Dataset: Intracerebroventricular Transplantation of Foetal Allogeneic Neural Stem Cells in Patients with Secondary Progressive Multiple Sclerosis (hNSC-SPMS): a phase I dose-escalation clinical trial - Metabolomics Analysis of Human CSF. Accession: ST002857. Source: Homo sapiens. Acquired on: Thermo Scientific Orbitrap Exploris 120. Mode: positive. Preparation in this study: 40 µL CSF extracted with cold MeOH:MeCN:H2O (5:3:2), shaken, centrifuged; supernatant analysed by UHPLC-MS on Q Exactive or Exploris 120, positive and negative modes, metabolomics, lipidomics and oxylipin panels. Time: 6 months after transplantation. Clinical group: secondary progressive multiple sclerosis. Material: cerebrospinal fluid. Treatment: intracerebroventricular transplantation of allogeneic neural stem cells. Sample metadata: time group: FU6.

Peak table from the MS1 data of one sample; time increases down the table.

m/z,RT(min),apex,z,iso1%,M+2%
119.5174,3.97,1.2e5,-,-,-
94.5468,3.97,1.1e5,-,-,-
133.9747,3.98,9.6e4,-,-,-
429.0888,3.98,1.5e5,-,-,-
448.1172,3.98,1.3e5,-,-,-
151.0353,3.98,1.1e5,-,-,-
669.1747,3.98,1.1e5,-,-,-
103.0086,3.98,1.1e5,-,-,-
91.0087,3.98,1.1e5,-,-,-
834.7927,3.98,1.0e5,-,-,-
522.1366,3.98,9.8e4,-,-,-
165.9941,3.98,9.0e4,-,-,-
156.9905,3.99,5.1e5,-,-,-
125.5296,3.99,1.5e5,-,-,-
271.9166,3.99,1.3e5,-,-,-
251.9347,3.99,1.1e5,-,-,-
954.0481,3.99,3.0e5,-,-,-
184.9893,3.99,8.1e4,-,-,-
105.0164,4.00,1.3e5,-,-,-
91.0277,4.00,8.0e4,-,-,-
836.0428,4.00,2.6e5,-,-,-
146.0812,4.00,7.4e4,-,-,-
119.0294,4.01,3.2e5,-,-,-
108.5177,4.01,1.1e5,-,-,-
536.1660,4.01,1.1e5,-,-,-
165.9829,4.01,7.2e4,-,-,-
247.9433,4.01,1.4e5,-,-,-
70.0126,4.01,1.3e5,-,-,-
98.0160,4.01,2.3e5,-,-,-
184.9855,4.02,7.9e5,-,-,-
108.0151,4.02,3.0e5,-,-,-
131.0350,4.02,1.0e5,-,-,-
107.0199,4.02,3.2e5,-,-,-
111.5302,4.02,9.9e4,-,-,-
341.2686,4.02,7.7e4,-,-,-
158.1540,4.02,7.3e4,-,-,-
115.9642,4.03,5.3e5,-,-,-
94.0034,4.03,9.8e4,-,-,-
105.9537,4.03,9.4e4,-,-,-
213.0757,4.03,7.6e4,-,-,-
132.9751,4.03,7.6e4,-,-,-
118.0864,4.03,9.0e5,-,-,-
520.1392,4.03,5.0e5,-,-,-
116.9621,4.03,9.5e4,-,-,-
143.9968,4.03,7.9e4,-,-,-
297.0367,4.04,1.1e5,-,-,-
125.5296,4.04,9.9e4,-,-,-
288.8920,4.04,9.6e4,-,-,-
338.3418,4.04,8.7e4,-,-,-
169.0059,4.04,7.3e4,-,-,-
254.2196,4.04,6.4e4,-,-,-
119.0294,4.04,2.7e5,-,-,-
93.0042,4.04,2.3e5,-,-,-
114.5166,4.04,1.3e5,-,-,-
150.9958,4.04,8.0e4,-,-,-
259.8941,4.04,7.5e4,-,-,-
113.5280,4.04,7.0e4,-,-,-
298.2458,4.04,6.8e4,-,-,-
159.1128,4.05,7.3e4,-,-,-
156.9906,4.05,4.7e5,-,-,-
109.5243,4.05,2.7e5,-,-,-
98.0162,4.05,2.0e5,-,-,-
120.5258,4.05,7.9e4,-,-,-
158.0812,4.05,7.2e4,-,-,-
110.5416,4.06,1.1e5,-,-,-
404.8165,4.06,8.5e4,-,-,-
130.0500,4.06,6.6e4,-,-,-
704.2123,4.06,6.3e4,-,-,-
181.9955,4.06,9.5e4,-,-,-
217.0032,4.06,7.0e4,-,-,-
156.9906,4.06,4.8e5,-,-,-
112.5197,4.06,2.3e5,-,-,-
259.5283,4.06,7.5e4,-,-,-
110.0085,4.06,6.2e4,-,-,-
152.0707,4.06,5.8e4,-,-,-
187.9588,4.06,5.7e4,-,-,-
242.9825,4.07,3.1e5,-,-,-
538.1500,4.07,1.1e5,-,-,-
131.0349,4.07,7.4e4,-,-,-
173.9817,4.07,6.9e4,-,-,-
160.9723,4.07,6.6e4,-,-,-
114.9608,4.07,6.2e4,-,-,-
186.0761,4.07,5.6e4,-,-,-
206.9380,4.07,5.1e4,-,-,-
184.9893,4.07,5.0e4,-,-,-
114.0172,4.08,1.9e5,-,-,-
224.9885,4.08,7.5e4,-,-,-
155.9872,4.08,7.4e4,-,-,-
356.0696,4.08,6.2e4,-,-,-
271.9166,4.08,6.1e4,-,-,-
125.9643,4.08,5.8e4,-,-,-
77.0011,4.09,1.0e5,-,-,-
355.2844,4.09,7.2e4,-,-,-
172.9952,4.09,6.2e4,-,-,-
80.0496,4.09,5.9e4,-,-,-
90.5088,4.09,5.6e4,-,-,-
119.5174,4.09,1.0e5,-,-,-
184.9608,4.09,1.0e5,-,-,-
225.0429,4.09,6.1e4,-,-,-
299.9127,4.10,1.7e5,-,-,-
91.0277,4.10,9.1e4,-,-,-
184.9855,4.10,5.5e5,-,-,-
118.0864,4.10,9.0e5,1,4,-
227.9828,4.10,1.6e5,-,-,-
173.9886,4.10,1.3e5,-,-,-
101.0108,4.10,6.5e4,-,-,-
131.0350,4.11,9.0e4,-,-,-
173.0807,4.11,5.6e4,-,-,-
283.2268,4.11,5.5e4,-,-,-
200.9883,4.11,5.1e4,-,-,-
156.9906,4.11,3.2e5,-,-,-
112.0211,4.11,9.4e4,-,-,-
239.2006,4.11,6.7e4,-,-,-
294.8629,4.11,6.3e4,-,-,-
263.2371,4.11,5.9e4,-,-,-
160.9707,4.11,5.9e4,-,-,-
114.0173,4.12,1.5e5,-,-,-
201.9835,4.12,9.8e4,-,-,-
72.9372,4.12,8.0e4,-,-,-
149.9560,4.12,6.7e4,-,-,-
120.0890,4.12,6.5e4,-,-,-
503.1079,4.12,6.0e4,-,-,-
539.1475,4.12,5.9e4,-,-,-
612.1683,4.12,5.5e4,-,-,-
234.6336,4.12,7.1e4,-,-,-
132.0656,4.12,7.0e4,-,-,-
121.9580,4.12,6.5e4,-,-,-
236.9387,4.12,5.1e4,-,-,-
172.9961,4.13,7.3e4,-,-,-
160.9724,4.13,6.2e4,-,-,-
184.9855,4.13,5.0e5,-,-,-
113.0294,4.13,1.0e5,-,-,-
151.0753,4.13,5.7e4,-,-,-
152.0706,4.13,5.0e4,-,-,-
181.9957,4.14,6.8e4,-,-,-
343.2480,4.14,6.3e4,-,-,-
199.1692,4.14,5.1e4,-,-,-
147.9705,4.14,2.8e5,-,-,-
204.9668,4.14,1.6e5,-,-,-
130.9665,4.15,7.1e5,-,-,-
186.9926,4.15,9.2e4,-,-,-
168.4837,4.15,8.7e4,-,-,-
67.9958,4.15,6.3e4,-,-,-
115.0173,4.15,5.2e4,-,-,-
276.8967,4.15,2.9e5,-,-,-
217.9984,4.15,8.1e4,-,-,-
173.9842,4.15,6.1e4,-,-,-
69.4949,4.15,5.6e4,-,-,-
190.0035,4.15,5.3e4,-,-,-
155.9871,4.16,8.7e4,-,-,-
174.9765,4.16,7.2e4,-,-,-
130.0499,4.16,6.8e4,-,-,-
94.5468,4.16,5.4e4,-,-,-
303.8838,4.17,7.6e4,-,-,-
181.9959,4.17,6.5e4,-,-,-
584.2053,4.17,6.4e4,-,-,-
187.9593,4.17,5.6e4,-,-,-
128.9712,4.17,5.1e4,-,-,-
159.9619,4.17,1.3e5,-,-,-
200.9912,4.17,8.9e4,-,-,-
334.0463,4.17,6.8e4,-,-,-
242.8912,4.17,6.5e4,-,-,-
141.0911,4.17,6.2e4,-,-,-
90.5072,4.18,4.9e5,-,-,-
156.9906,4.18,3.5e5,-,-,-
128.9509,4.18,1.8e5,-,-,-
159.9647,4.18,1.6e5,-,-,-
234.9566,4.18,1.6e5,-,-,-
258.8863,4.18,5.7e4,-,-,-
111.9846,4.18,5.1e4,-,-,-
176.9719,4.18,8.4e5,1,4,-
239.2006,4.18,5.5e4,-,-,-
118.0500,4.18,5.3e4,-,-,-
111.0235,4.19,1.1e5,-,-,-
100.0395,4.19,6.5e4,-,-,-
138.4800,4.19,6.0e4,-,-,-
537.1662,4.19,5.5e4,-,-,-
175.9766,4.19,5.3e4,-,-,-
191.0012,4.19,5.0e4,-,-,-
267.2319,4.19,5.0e4,-,-,-
197.9925,4.19,1.0e5,-,-,-
84.0809,4.19,6.0e4,-,-,-
561.1290,4.19,5.6e4,-,-,-
184.9855,4.20,4.1e5,-,-,-
304.8916,4.20,2.5e5,-,-,-
119.0294,4.20,2.1e5,-,-,-
114.0172,4.20,1.0e5,-,-,-
156.9660,4.20,3.0e5,-,-,-
746.1550,4.20,6.1e4,-,-,-
187.9594,4.20,5.4e4,-,-,-
90.5072,4.21,4.8e5,-,-,-
101.0117,4.21,7.5e4,-,-,-
523.0978,4.21,6.1e4,-,-,-
283.2268,4.21,5.9e4,-,-,-
365.1935,4.21,5.7e4,-,-,-
169.1223,4.21,5.1e4,-,-,-
107.0199,4.21,2.2e5,-,-,-
98.5026,4.21,5.6e4,-,-,-
68.9935,4.22,8.6e5,-,-,-
148.9770,4.22,5.7e5,-,-,-
117.9347,4.22,6.9e4,-,-,-
91.0087,4.22,6.7e4,-,-,-
390.1115,4.22,5.2e4,-,-,-
200.9912,4.22,7.3e4,-,-,-
113.0294,4.22,7.2e4,-,-,-
95.0440,4.22,6.6e4,-,-,-
190.9875,4.22,5.4e4,-,-,-
125.5296,4.22,5.2e4,-,-,-
203.0855,4.23,1.8e5,-,-,-
297.0367,4.23,6.7e4,-,-,-
225.2213,4.23,5.5e4,-,-,-
100.0395,4.23,5.2e4,-,-,-
90.5070,4.24,5.5e5,-,-,-
119.0294,4.24,1.9e5,-,-,-
539.1471,4.24,6.1e4,-,-,-
214.0036,4.24,6.0e4,-,-,-
274.9014,4.24,6.0e4,-,-,-
155.9871,4.24,5.9e4,-,-,-
153.0910,4.24,5.0e4,-,-,-
169.9976,4.24,9.3e4,-,-,-
78.9990,4.24,6.3e4,-,-,-
172.9958,4.25,7.6e4,-,-,-
596.1560,4.25,5.0e4,-,-,-
68.9935,4.25,8.6e5,-,-,-
90.5071,4.25,5.2e5,-,-,-
101.0110,4.25,6.3e4,-,-,-
112.5197,4.26,1.3e5,-,-,-
154.0863,4.26,5.7e4,-,-,-
190.9930,4.26,5.0e4,-,-,-
170.9611,4.27,5.1e4,-,-,-
112.5198,4.27,1.2e5,-,-,-
255.1955,4.27,5.9e4,-,-,-
68.9935,4.28,8.3e5,-,-,-
333.5475,4.28,7.0e4,-,-,-
171.1010,4.28,5.1e4,-,-,-
119.0294,4.28,1.7e5,-,-,-
584.2052,4.28,6.5e4,-,-,-
84.0809,4.29,6.2e4,-,-,-
190.9876,4.29,5.8e4,-,-,-
156.9906,4.29,2.3e5,-,-,-
162.9981,4.29,1.1e5,-,-,-
73.5318,4.29,9.1e4,-,-,-
105.0164,4.29,5.9e4,-,-,-
139.0410,4.29,5.6e4,-,-,-
342.3085,4.29,5.2e4,-,-,-
122.0194,4.29,5.0e4,-,-,-
86.0065,4.30,6.9e4,-,-,-
115.0172,4.30,7.2e4,-,-,-
171.1015,4.30,5.7e4,-,-,-
94.5457,4.30,5.6e4,-,-,-
74.0600,4.31,5.3e4,-,-,-
90.5070,4.31,4.5e5,-,-,-
155.9865,4.32,5.2e4,-,-,-
741.1959,4.32,5.1e4,-,-,-
107.0199,4.33,1.9e5,-,-,-
101.0117,4.33,6.4e4,-,-,-
93.5039,4.33,1.2e5,-,-,-
156.9906,4.34,1.7e5,-,-,-
181.9956,4.34,7.3e4,-,-,-
115.0164,4.34,6.4e4,-,-,-
119.0294,4.35,1.5e5,-,-,-
68.9935,4.36,6.8e5,-,-,-
90.5072,4.36,3.7e5,-,-,-
115.9642,4.36,2.1e5,-,-,-
113.0295,4.36,6.7e4,-,-,-
657.2273,4.37,6.2e4,-,-,-
365.1935,4.37,5.4e4,-,-,-
90.5070,4.37,3.9e5,-,-,-
98.0158,4.37,1.1e5,-,-,-
333.5476,4.38,5.5e4,-,-,-
206.9380,4.38,5.4e4,-,-,-
115.9642,4.39,2.2e5,-,-,-
119.0294,4.39,1.5e5,-,-,-
68.9935,4.40,6.9e5,-,-,-
115.0173,4.40,5.6e4,-,-,-
187.9591,4.41,5.5e4,-,-,-
90.5070,4.41,4.3e5,-,-,-
119.0293,4.41,1.4e5,-,-,-
111.0235,4.42,7.1e4,-,-,-
101.0112,4.42,5.9e4,-,-,-
167.1067,4.42,5.0e4,-,-,-
98.0160,4.42,9.6e4,-,-,-
119.0294,4.43,1.6e5,-,-,-
112.5195,4.43,6.1e4,-,-,-
255.1955,4.43,5.2e4,-,-,-
160.9715,4.44,5.2e4,-,-,-
101.0600,4.45,7.4e4,-,-,-
90.5071,4.45,4.0e5,-,-,-
98.0161,4.45,9.4e4,-,-,-
112.5196,4.46,6.3e4,-,-,-
239.1490,4.46,5.4e4,-,-,-
482.1543,4.46,5.2e4,-,-,-
101.0116,4.46,5.1e4,-,-,-
391.1088,4.46,5.1e4,-,-,-
115.9642,4.47,2.2e5,-,-,-
78.5003,4.47,5.4e4,-,-,-
90.5070,4.48,3.5e5,-,-,-
119.0293,4.48,1.2e5,-,-,-
87.5055,4.49,5.8e4,-,-,-
267.2319,4.49,5.0e4,-,-,-
173.1172,4.49,5.0e4,-,-,-
119.0294,4.50,1.4e5,-,-,-
101.0113,4.50,5.2e4,-,-,-
224.1281,4.51,5.2e4,-,-,-
219.2107,4.52,5.2e4,-,-,-
113.0347,4.52,5.1e4,-,-,-
68.9935,4.53,5.9e5,-,-,-
119.0294,4.53,1.3e5,-,-,-
283.2268,4.54,5.1e4,-,-,-
68.9935,4.56,5.7e5,-,-,-
112.5197,4.56,6.6e4,-,-,-
113.0295,4.57,7.0e4,-,-,-
90.5070,4.58,4.1e5,-,-,-
119.0294,4.58,1.3e5,-,-,-
101.0117,4.60,6.6e4,-,-,-
98.0161,4.60,8.4e4,-,-,-
90.5070,4.60,3.2e5,-,-,-
118.0864,4.61,8.8e5,-,-,-
113.0296,4.61,6.8e4,-,-,-
102.0916,4.61,5.1e4,-,-,-
107.0199,4.62,1.9e5,-,-,-
98.0159,4.64,7.2e4,-,-,-
224.1281,4.64,5.4e4,-,-,-
113.5280,4.65,6.4e4,-,-,-
119.0295,4.65,1.1e5,-,-,-
90.5071,4.66,3.4e5,-,-,-
101.0111,4.66,6.8e4,-,-,-
87.5051,4.67,5.6e4,-,-,-
119.5231,4.68,5.3e4,-,-,-
90.5071,4.68,2.9e5,-,-,-
98.0161,4.69,1.1e5,-,-,-
101.0110,4.70,6.8e4,-,-,-
90.5070,4.70,2.7e5,-,-,-
78.9990,4.71,5.3e4,-,-,-
357.0670,4.72,5.0e4,-,-,-
85.0285,4.72,5.0e4,-,-,-
90.5071,4.73,2.8e5,-,-,-
98.0162,4.74,8.3e4,-,-,-
101.0599,4.74,7.9e4,-,-,-
239.1489,4.74,5.2e4,-,-,-
315.0930,4.75,5.0e4,-,-,-
90.5071,4.76,3.0e5,-,-,-
115.0173,4.77,5.7e4,-,-,-
215.1642,4.77,5.2e4,-,-,-
119.0294,4.78,9.9e4,-,-,-
171.1016,4.78,5.2e4,-,-,-
170.9851,4.78,5.0e4,-,-,-
90.5071,4.79,3.1e5,-,-,-
87.5056,4.79,6.1e4,-,-,-
113.0295,4.81,6.9e4,-,-,-
98.0159,4.83,8.2e4,-,-,-
184.4854,4.83,5.5e4,-,-,-
71.0291,4.84,6.0e4,-,-,-
98.0161,4.85,6.5e4,-,-,-
110.5417,4.86,5.1e4,-,-,-
171.1016,4.87,5.6e4,-,-,-
119.0295,4.87,1.1e5,-,-,-
73.0648,4.88,5.4e4,-,-,-
87.5056,4.88,6.0e4,-,-,-
101.0198,4.88,5.2e4,-,-,-
98.0160,4.89,7.6e4,-,-,-
90.5071,4.91,3.0e5,-,-,-
125.5356,4.91,5.6e4,-,-,-
87.5057,4.92,6.3e4,-,-,-
119.0295,4.93,1.2e5,-,-,-
90.5071,4.94,3.4e5,-,-,-
98.0161,4.94,8.0e4,-,-,-
102.0915,4.95,5.1e4,-,-,-
